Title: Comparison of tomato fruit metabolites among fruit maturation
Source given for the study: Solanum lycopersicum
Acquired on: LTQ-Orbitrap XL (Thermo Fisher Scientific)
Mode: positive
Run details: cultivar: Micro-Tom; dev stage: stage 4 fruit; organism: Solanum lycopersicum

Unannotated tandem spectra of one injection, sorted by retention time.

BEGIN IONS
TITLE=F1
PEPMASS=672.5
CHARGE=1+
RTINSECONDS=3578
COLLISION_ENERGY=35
459.0 999
654.8 265
654.2 31
370.9 24
END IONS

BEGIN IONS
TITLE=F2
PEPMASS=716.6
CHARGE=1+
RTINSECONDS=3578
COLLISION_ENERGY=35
502.9 999
698.7 352
414.9 22
459.0 22
308.8 20
END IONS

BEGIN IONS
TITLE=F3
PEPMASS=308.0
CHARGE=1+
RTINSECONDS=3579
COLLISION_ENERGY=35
307.6 999
265.7 14
279.8 2
289.7 1
266.7 1
291.0 1
298.9 1
203.8 1
175.0 1
235.9 1
END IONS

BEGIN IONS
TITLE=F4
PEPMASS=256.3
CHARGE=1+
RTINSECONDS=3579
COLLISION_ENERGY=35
255.9 999
END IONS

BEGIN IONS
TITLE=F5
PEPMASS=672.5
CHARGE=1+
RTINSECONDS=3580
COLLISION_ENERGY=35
458.9 999
654.8 286
654.2 42
415.0 26
END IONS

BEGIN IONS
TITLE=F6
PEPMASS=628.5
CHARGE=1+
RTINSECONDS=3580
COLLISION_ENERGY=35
414.9 999
610.8 264
610.1 33
308.9 20
END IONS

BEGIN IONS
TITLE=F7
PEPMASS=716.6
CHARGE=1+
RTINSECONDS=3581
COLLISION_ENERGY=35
502.9 999
698.9 305
698.2 43
459.0 25
415.0 24
END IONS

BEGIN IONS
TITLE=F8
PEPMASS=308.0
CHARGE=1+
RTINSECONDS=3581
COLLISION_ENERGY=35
307.7 999
265.7 18
279.8 1
289.9 1
298.8 1
243.8 1
290.9 1
245.0 1
END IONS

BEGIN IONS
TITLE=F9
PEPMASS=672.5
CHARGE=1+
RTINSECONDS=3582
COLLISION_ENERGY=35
458.9 999
654.8 306
371.0 25
END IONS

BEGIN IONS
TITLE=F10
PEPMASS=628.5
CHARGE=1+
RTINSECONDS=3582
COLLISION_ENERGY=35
414.8 999
610.7 288
610.1 34
326.9 21
END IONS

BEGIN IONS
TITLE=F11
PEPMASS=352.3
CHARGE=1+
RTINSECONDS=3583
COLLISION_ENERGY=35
334.9 999
END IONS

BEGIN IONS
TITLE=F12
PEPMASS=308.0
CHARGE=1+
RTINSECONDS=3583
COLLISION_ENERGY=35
307.7 999
265.6 18
END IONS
